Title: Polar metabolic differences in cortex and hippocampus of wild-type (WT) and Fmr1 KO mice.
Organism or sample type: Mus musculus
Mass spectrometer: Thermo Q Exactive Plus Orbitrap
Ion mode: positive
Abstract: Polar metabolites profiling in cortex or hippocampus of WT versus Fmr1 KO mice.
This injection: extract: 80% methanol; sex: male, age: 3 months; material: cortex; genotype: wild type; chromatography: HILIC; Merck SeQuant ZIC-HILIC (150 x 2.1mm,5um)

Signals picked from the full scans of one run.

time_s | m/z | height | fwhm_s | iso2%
283 | 120.076 | 1.6e5 | 12 | -
283 | 166.078 | 1.2e5 | 7 | -
283 | 365.207 | 1.1e5 | 66 | -
283 | 105.070 | 7.5e4 | 42 | -
283 | 209.069 | 6.8e4 | 30 | -
283 | 300.277 | 5.9e4 | 48 | -
283 | 226.082 | 5.6e4 | 17 | -
283 | 166.123 | 4.8e4 | 17 | -
284 | 131.049 | 2.7e5 | 10 | -
284 | 212.085 | 1.4e5 | 51 | -
284 | 147.076 | 6.6e4 | 40 | -
284 | 178.053 | 5.8e4 | 23 | -
284 | 136.084 | 5.8e4 | 30 | -
284 | 334.113 | 4.8e4 | 27 | -
284 | 585.302 | 3.5e4 | 12 | -
286 | 107.049 | 2.7e5 | 26 | -
286 | 255.145 | 1.7e5 | 33 | -
286 | 226.024 | 7.0e4 | 19 | -
286 | 190.086 | 6.6e4 | 19 | -
286 | 404.217 | 5.8e4 | 17 | -
287 | 149.060 | 3.2e5 | 19 | -
287 | 308.091 | 1.7e5 | 45 | -
287 | 298.114 | 1.4e5 | 27 | -
287 | 212.105 | 1.2e5 | 25 | -
287 | 72.045 | 1.1e5 | 66 | -
287 | 454.119 | 1.0e5 | 22 | -
287 | 121.078 | 9.1e4 | 16 | -
287 | 175.108 | 6.2e4 | 17 | -
287 | 200.128 | 5.8e4 | 16 | -
287 | 420.331 | 5.6e4 | 14 | -
287 | 163.042 | 5.5e4 | 16 | -
287 | 784.733 | 5.5e4 | 33 | -
287 | 192.102 | 5.4e4 | 36 | -
287 | 223.096 | 4.6e4 | 19 | -
287 | 172.146 | 4.3e4 | 25 | -
287 | 168.066 | 3.8e4 | 17 | -
288 | 114.092 | 5.4e5 | 13 | -
288 | 181.053 | 1.6e5 | 26 | -
288 | 227.139 | 1.4e5 | 39 | -
288 | 317.182 | 1.2e5 | 40 | -
288 | 126.022 | 1.1e5 | 20 | -
288 | 167.083 | 7.8e4 | 20 | -
288 | 449.009 | 7.7e4 | 19 | -
288 | 261.121 | 7.3e4 | 38 | -
288 | 126.055 | 6.5e4 | 58 | -
288 | 478.146 | 6.4e4 | 17 | -
288 | 346.160 | 6.3e4 | 35 | -
288 | 93.041 | 4.0e4 | 7 | -
290 | 193.095 | 1.6e5 | 22 | -
290 | 227.970 | 9.0e4 | 10 | -
290 | 182.048 | 7.9e4 | 38 | -
290 | 688.155 | 7.6e4 | 58 | -
290 | 126.091 | 6.2e4 | 68 | -
290 | 330.073 | 5.9e4 | 25 | -
290 | 92.058 | 4.4e4 | 13 | -
290 | 242.175 | 4.3e4 | 14 | -
290 | 148.076 | 4.3e4 | 10 | -
291 | 215.048 | 1.6e5 | 25 | -
291 | 120.077 | 1.4e5 | 19 | -
291 | 93.070 | 1.2e5 | 25 | -
291 | 456.065 | 8.7e4 | 14 | -
291 | 232.169 | 7.8e4 | 69 | -
291 | 271.143 | 7.5e4 | 23 | -
291 | 120.091 | 7.1e4 | 10 | -
293 | 138.055 | 5.6e5 | 25 | -
293 | 144.066 | 4.1e5 | 42 | -
293 | 132.066 | 2.2e5 | 39 | -
293 | 267.058 | 2.1e5 | 17 | -
293 | 276.180 | 1.7e5 | 76 | -
293 | 245.077 | 1.7e5 | 20 | -
293 | 120.086 | 1.3e5 | 7 | -
293 | 400.244 | 7.4e4 | 43 | -
293 | 190.014 | 6.8e4 | 17 | -
293 | 368.143 | 5.6e4 | 20 | -
293 | 479.052 | 5.6e4 | 12 | -
293 | 278.117 | 5.6e4 | 10 | -
293 | 186.222 | 5.5e4 | 29 | -
293 | 201.123 | 5.4e4 | 42 | -
293 | 362.085 | 5.2e4 | 14 | -
293 | 115.095 | 4.8e4 | 17 | -
294 | 212.106 | 1.3e5 | 23 | -
294 | 533.110 | 7.9e4 | 14 | -
294 | 147.080 | 5.5e4 | 40 | -
294 | 180.102 | 5.5e4 | 66 | -
294 | 222.116 | 4.7e4 | 30 | -
294 | 762.597 | 4.6e4 | 10 | -
294 | 136.112 | 4.2e4 | 17 | -
294 | 206.067 | 3.5e4 | 17 | -
296 | 269.124 | 1.1e5 | 45 | -
296 | 339.164 | 1.0e5 | 30 | -
296 | 316.284 | 8.8e4 | 65 | -
296 | 269.074 | 7.7e4 | 19 | -
296 | 256.064 | 6.1e4 | 14 | -
296 | 116.062 | 5.0e4 | 52 | -
297 | 302.125 | 2.6e5 | 12 | -
297 | 330.059 | 1.5e5 | 29 | -
297 | 212.087 | 1.5e5 | 20 | -
297 | 139.061 | 1.1e5 | 10 | -
297 | 371.032 | 9.2e4 | 17 | -
297 | 305.014 | 8.2e4 | 23 | -
297 | 246.145 | 7.1e4 | 39 | -
297 | 430.302 | 6.9e4 | 32 | -
297 | 186.076 | 6.7e4 | 63 | -
297 | 115.050 | 5.5e4 | 10 | -
297 | 458.308 | 5.3e4 | 10 | -
297 | 98.060 | 4.6e4 | 13 | -
297 | 136.086 | 3.8e4 | 9 | -
297 | 183.087 | 3.7e4 | 13 | -
299 | 289.040 | 1.7e5 | 26 | -
299 | 301.139 | 1.2e5 | 26 | -
299 | 140.071 | 9.0e4 | 40 | -
299 | 223.996 | 6.4e4 | 22 | -
299 | 468.065 | 6.4e4 | 17 | -
299 | 374.105 | 5.5e4 | 20 | -
299 | 255.232 | 4.2e4 | 26 | -
300 | 137.040 | 3.0e5 | 9 | -
300 | 203.103 | 1.1e5 | 43 | -
300 | 202.014 | 1.0e5 | 20 | -
300 | 112.076 | 8.0e4 | 39 | -
300 | 283.129 | 6.4e4 | 25 | -
300 | 234.185 | 4.4e4 | 10 | -
301 | 156.042 | 3.1e5 | 6 | -
301 | 183.185 | 2.5e5 | 7 | -
301 | 243.185 | 2.3e5 | 7 | -
301 | 172.112 | 2.0e5 | 6 | -
301 | 530.529 | 1.6e5 | 14 | -
301 | 74.072 | 1.4e5 | 9 | -
301 | 122.097 | 1.1e5 | 20 | -
301 | 229.170 | 1.0e5 | 6 | -
301 | 213.138 | 8.8e4 | 12 | -
301 | 118.123 | 7.4e4 | 42 | -
301 | 130.123 | 6.8e4 | 50 | -
301 | 152.107 | 6.2e4 | 43 | -
301 | 180.138 | 5.9e4 | 12 | -
301 | 128.143 | 5.4e4 | 22 | -
301 | 182.190 | 5.3e4 | 14 | -
301 | 663.452 | 4.9e4 | 14 | -
301 | 158.165 | 4.7e4 | 29 | -
301 | 187.144 | 4.3e4 | 16 | -
303 | 137.039 | 4.8e5 | 19 | -
303 | 139.098 | 4.6e5 | 16 | -
303 | 239.994 | 9.9e4 | 14 | -
303 | 129.048 | 7.3e4 | 24 | -
303 | 123.081 | 6.4e4 | 33 | -
304 | 120.066 | 9.5e4 | 32 | -
304 | 83.086 | 7.8e4 | 69 | -
304 | 339.264 | 6.6e4 | 72 | -
304 | 86.006 | 6.4e4 | 68 | -
304 | 161.043 | 4.6e4 | 13 | -
306 | 168.069 | 4.7e5 | 12 | -
306 | 114.055 | 4.7e5 | 39 | -
306 | 202.180 | 3.4e5 | 86 | -
306 | 284.197 | 2.5e5 | 69 | -
306 | 232.154 | 2.1e5 | 10 | -
306 | 98.072 | 1.7e5 | 9 | -
306 | 98.097 | 1.4e5 | 141 | -
306 | 141.091 | 8.2e4 | 48 | -
306 | 140.011 | 8.0e4 | 75 | -
306 | 118.082 | 7.6e4 | 16 | -
306 | 97.992 | 7.5e4 | 37 | -
306 | 140.082 | 6.6e4 | 19 | -
306 | 122.071 | 6.4e4 | 42 | -
306 | 127.087 | 6.1e4 | 16 | -
306 | 199.169 | 5.6e4 | 56 | -
306 | 151.087 | 4.4e4 | 23 | -
306 | 82.066 | 3.9e4 | 20 | -
307 | 139.061 | 2.8e5 | 16 | -
307 | 283.140 | 2.2e5 | 39 | -
307 | 122.035 | 1.7e5 | 16 | -
307 | 269.211 | 1.2e5 | 72 | -
307 | 219.174 | 9.3e4 | 37 | -
307 | 401.250 | 8.8e4 | 36 | -
307 | 157.097 | 7.5e4 | 63 | -
307 | 314.269 | 6.4e4 | 23 | -
307 | 455.188 | 5.5e4 | 10 | -
307 | 217.107 | 4.3e4 | 22 | -
309 | 85.029 | 5.8e5 | 9 | -
309 | 72.081 | 4.5e5 | 24 | -
309 | 119.035 | 4.1e5 | 13 | -
309 | 228.098 | 2.6e5 | 19 | -
309 | 240.109 | 1.9e5 | 30 | -
309 | 137.061 | 1.7e5 | 22 | -
309 | 102.055 | 1.4e5 | 33 | -
309 | 205.119 | 1.3e5 | 14 | -
309 | 120.102 | 1.3e5 | 19 | -
309 | 94.040 | 1.3e5 | 13 | -
309 | 136.995 | 1.1e5 | 10 | -
309 | 128.954 | 1.1e5 | 33 | -
309 | 137.098 | 1.0e5 | 14 | -
309 | 250.080 | 6.6e4 | 10 | -
309 | 148.060 | 6.1e4 | 42 | -
309 | 178.086 | 5.8e4 | 29 | -
309 | 171.109 | 5.6e4 | 23 | -
310 | 137.030 | 2.6e5 | 7 | -
310 | 103.956 | 1.7e5 | 13 | -
310 | 137.036 | 1.5e5 | 20 | -
310 | 73.077 | 1.4e5 | 17 | -
310 | 127.123 | 1.4e5 | 26 | -
310 | 273.084 | 1.2e5 | 14 | -
310 | 362.085 | 5.3e4 | 11 | -
312 | 137.064 | 2.2e5 | 12 | -
312 | 205.120 | 2.0e5 | 9 | -
312 | 102.128 | 1.7e5 | 45 | -
312 | 138.051 | 1.6e5 | 14 | -
312 | 139.046 | 1.0e5 | 20 | -
312 | 136.993 | 9.3e4 | 20 | -
312 | 364.136 | 8.1e4 | 22 | -
312 | 204.097 | 6.7e4 | 7 | -
312 | 224.114 | 6.7e4 | 20 | -
312 | 162.080 | 5.5e4 | 14 | -
313 | 110.035 | 3.5e5 | 20 | -
313 | 137.053 | 2.7e5 | 23 | -
313 | 152.071 | 1.9e5 | 40 | -
313 | 137.054 | 1.5e5 | 19 | -
313 | 169.097 | 1.5e5 | 19 | -
313 | 113.054 | 1.3e5 | 26 | -
313 | 112.053 | 6.1e4 | 13 | -
313 | 208.133 | 6.1e4 | 10 | -
313 | 171.117 | 5.8e4 | 14 | -
313 | 196.984 | 5.0e4 | 17 | -
314 | 373.321 | 1.0e5 | 110 | -
314 | 174.076 | 8.4e4 | 56 | -
314 | 99.092 | 8.3e4 | 52 | -
314 | 258.108 | 7.3e4 | 21 | -
314 | 209.092 | 5.3e4 | 19 | -
316 | 233.113 | 8.4e4 | 47 | -
316 | 256.097 | 7.9e4 | 16 | -
316 | 184.061 | 5.5e4 | 14 | -
316 | 115.095 | 5.3e4 | 30 | -
316 | 136.087 | 4.6e4 | 10 | -
316 | 92.071 | 4.1e4 | 19 | -
317 | 145.049 | 4.5e5 | 13 | -
317 | 181.010 | 1.8e5 | 19 | -
317 | 176.066 | 1.1e5 | 20 | -
317 | 228.084 | 7.9e4 | 36 | -
317 | 183.101 | 5.1e4 | 17 | -
317 | 328.096 | 4.9e4 | 11 | -
319 | 204.093 | 1.8e5 | 14 | -
319 | 269.143 | 8.7e4 | 19 | -
319 | 211.200 | 5.5e4 | 10 | -
319 | 101.116 | 4.2e4 | 7 | -
320 | 243.170 | 2.5e5 | 34 | -
320 | 113.071 | 7.5e4 | 88 | -
320 | 286.237 | 6.9e4 | 75 | -
320 | 196.181 | 6.5e4 | 17 | -
320 | 152.082 | 4.4e4 | 11 | -
320 | 79.022 | 3.2e4 | 19 | -
322 | 160.025 | 1.0e5 | 24 | -
322 | 204.217 | 1.0e5 | 24 | -
322 | 206.040 | 4.9e4 | 16 | -
323 | 105.070 | 4.5e4 | 23 | -
324 | 204.099 | 1.4e5 | 26 | -
324 | 243.185 | 9.3e4 | 24 | -
324 | 99.092 | 5.4e4 | 9 | -
324 | 144.105 | 5.0e4 | 10 | -
324 | 502.410 | 4.6e4 | 11 | -
324 | 156.102 | 4.0e4 | 6 | -
324 | 124.076 | 3.4e4 | 17 | -
326 | 204.139 | 2.7e5 | 32 | -
326 | 241.079 | 2.1e5 | 32 | -
326 | 118.082 | 1.3e5 | 9 | -
326 | 143.154 | 9.6e4 | 47 | -
326 | 393.297 | 6.9e4 | 19 | -
326 | 133.101 | 5.3e4 | 14 | -
326 | 116.127 | 3.3e4 | 16 | -
327 | 162.112 | 5.9e4 | 26 | -
329 | 204.107 | 2.8e5 | 34 | -
329 | 204.155 | 2.6e5 | 21 | -
329 | 204.142 | 1.9e5 | 26 | -
329 | 420.332 | 5.4e4 | 27 | -
329 | 118.099 | 4.0e4 | 6 | -
329 | 407.239 | 3.2e4 | 10 | -
330 | 204.104 | 3.0e5 | 14 | -
332 | 76.076 | 3.3e5 | 23 | -
332 | 186.113 | 9.2e4 | 29 | -
332 | 121.072 | 8.8e4 | 20 | -
332 | 85.076 | 5.7e4 | 19 | -
332 | 159.075 | 4.5e4 | 7 | -
333 | 104.053 | 1.5e5 | 7 | -
333 | 157.134 | 1.2e5 | 105 | -
333 | 172.146 | 4.8e4 | 20 | -
334 | 210.196 | 2.9e5 | 149 | -
334 | 271.143 | 8.7e4 | 17 | -
334 | 329.026 | 7.5e4 | 11 | -
334 | 101.108 | 6.2e4 | 14 | -
334 | 124.036 | 5.7e4 | 23 | -
336 | 430.157 | 6.3e4 | 14 | -
336 | 163.076 | 5.9e4 | 16 | -
337 | 146.980 | 5.5e5 | 13 | -
337 | 104.107 | 4.0e5 | 9 | -
337 | 279.093 | 3.4e5 | 13 | -
337 | 118.082 | 2.7e5 | 16 | -
337 | 138.054 | 2.0e5 | 6 | -
337 | 172.112 | 1.9e5 | 6 | -
337 | 204.145 | 1.7e5 | 19 | -
337 | 133.101 | 7.0e4 | 12 | -
339 | 309.042 | 3.6e5 | 32 | -
339 | 321.202 | 1.0e5 | 17 | -
340 | 182.165 | 1.8e5 | 151 | -
340 | 204.029 | 1.3e5 | 13 | -
340 | 324.217 | 8.1e4 | 55 | -
340 | 393.168 | 6.6e4 | 12 | -
342 | 313.052 | 2.4e5 | 33 | -
342 | 106.087 | 1.8e5 | 23 | -
342 | 137.056 | 1.6e5 | 22 | -
342 | 681.857 | 1.4e5 | 9 | -
342 | 118.095 | 1.3e5 | 26 | -
342 | 137.063 | 1.2e5 | 16 | -
342 | 222.112 | 9.1e4 | 47 | -
342 | 172.097 | 5.8e4 | 9 | -
343 | 261.088 | 1.3e5 | 19 | -
343 | 760.585 | 1.2e5 | 13 | -
343 | 256.263 | 9.8e4 | 61 | -
343 | 577.124 | 8.3e4 | 17 | -
343 | 118.073 | 7.7e4 | 29 | -
343 | 137.097 | 6.6e4 | 14 | -
343 | 298.154 | 6.4e4 | 17 | -
343 | 390.162 | 5.6e4 | 9 | -
345 | 137.053 | 3.0e5 | 17 | -
345 | 714.471 | 2.4e5 | 7 | -
345 | 118.092 | 2.4e5 | 20 | -
345 | 270.085 | 1.8e5 | 17 | -
345 | 529.168 | 1.1e5 | 20 | -
345 | 750.041 | 1.1e5 | 14 | -
345 | 118.128 | 6.8e4 | 17 | -
345 | 193.122 | 6.4e4 | 7 | -
346 | 118.091 | 5.4e5 | 20 | 53
346 | 372.151 | 1.8e5 | 26 | -
346 | 118.100 | 1.1e5 | 20 | -
346 | 581.132 | 8.5e4 | 23 | -
346 | 119.092 | 8.4e4 | 20 | -
346 | 170.081 | 8.2e4 | 9 | -
346 | 152.057 | 7.0e4 | 17 | -
347 | 184.064 | 3.1e5 | 14 | -
347 | 502.157 | 2.7e5 | 29 | -
347 | 844.128 | 1.5e5 | 26 | -
347 | 213.094 | 1.4e5 | 87 | -
347 | 275.160 | 1.1e5 | 23 | -
347 | 443.152 | 1.0e5 | 13 | -
349 | 102.055 | 5.0e5 | 20 | -
349 | 314.146 | 4.8e5 | 22 | -
349 | 119.035 | 3.7e5 | 20 | -
349 | 110.035 | 3.6e5 | 19 | -
349 | 188.092 | 1.6e5 | 16 | -
349 | 749.942 | 1.2e5 | 33 | -
349 | 327.141 | 9.9e4 | 16 | -
349 | 174.112 | 7.6e4 | 29 | -
350 | 328.136 | 3.4e5 | 30 | -
350 | 156.042 | 2.7e5 | 16 | -
350 | 652.387 | 2.5e5 | 12 | -
350 | 184.181 | 2.4e5 | 163 | -
350 | 235.165 | 8.7e4 | 10 | -
350 | 127.087 | 5.2e4 | 14 | -
352 | 87.027 | 3.1e5 | 14 | -
352 | 119.083 | 2.4e5 | 22 | -
352 | 137.055 | 2.0e5 | 10 | -
352 | 81.045 | 1.6e5 | 33 | -
352 | 137.036 | 1.5e5 | 19 | -
352 | 382.146 | 1.4e5 | 32 | -
352 | 151.058 | 1.4e5 | 20 | -
352 | 94.040 | 1.2e5 | 16 | -
352 | 373.061 | 1.2e5 | 16 | -
352 | 357.188 | 1.1e5 | 26 | -
352 | 106.049 | 1.1e5 | 19 | -
352 | 342.177 | 1.1e5 | 17 | -
352 | 359.240 | 9.8e4 | 33 | -
352 | 147.065 | 8.7e4 | 91 | -
352 | 151.055 | 8.3e4 | 12 | -
352 | 164.092 | 7.3e4 | 16 | -
352 | 134.031 | 7.3e4 | 10 | -
353 | 175.071 | 5.4e5 | 16 | -
353 | 479.149 | 1.8e5 | 24 | -
353 | 293.075 | 1.0e5 | 29 | -
353 | 313.176 | 8.3e4 | 68 | -
353 | 142.086 | 7.5e4 | 49 | -
355 | 159.092 | 2.4e5 | 20 | -
355 | 681.765 | 1.5e5 | 10 | -
355 | 428.275 | 1.3e5 | 84 | -
355 | 140.126 | 1.2e5 | 67 | -
355 | 170.060 | 1.0e5 | 20 | -
355 | 309.049 | 8.0e4 | 14 | -
356 | 126.066 | 4.0e5 | 19 | -
356 | 258.108 | 2.3e5 | 17 | -
356 | 105.057 | 1.1e5 | 19 | -
356 | 142.123 | 6.9e4 | 62 | -
358 | 119.086 | 5.8e5 | 128 | -
358 | 131.053 | 3.0e5 | 30 | -
358 | 83.061 | 2.2e5 | 46 | -
358 | 714.278 | 1.5e5 | 13 | -
358 | 120.092 | 1.5e5 | 10 | -
358 | 194.022 | 1.3e5 | 14 | -
358 | 271.143 | 1.0e5 | 12 | -
358 | 292.066 | 1.0e5 | 24 | -
358 | 246.108 | 8.8e4 | 19 | -
358 | 117.103 | 8.3e4 | 46 | -
358 | 95.086 | 7.5e4 | 52 | -
358 | 83.050 | 7.0e4 | 32 | -
358 | 734.568 | 6.8e4 | 9 | -
358 | 241.180 | 6.3e4 | 19 | -
359 | 146.060 | 4.7e5 | 19 | -
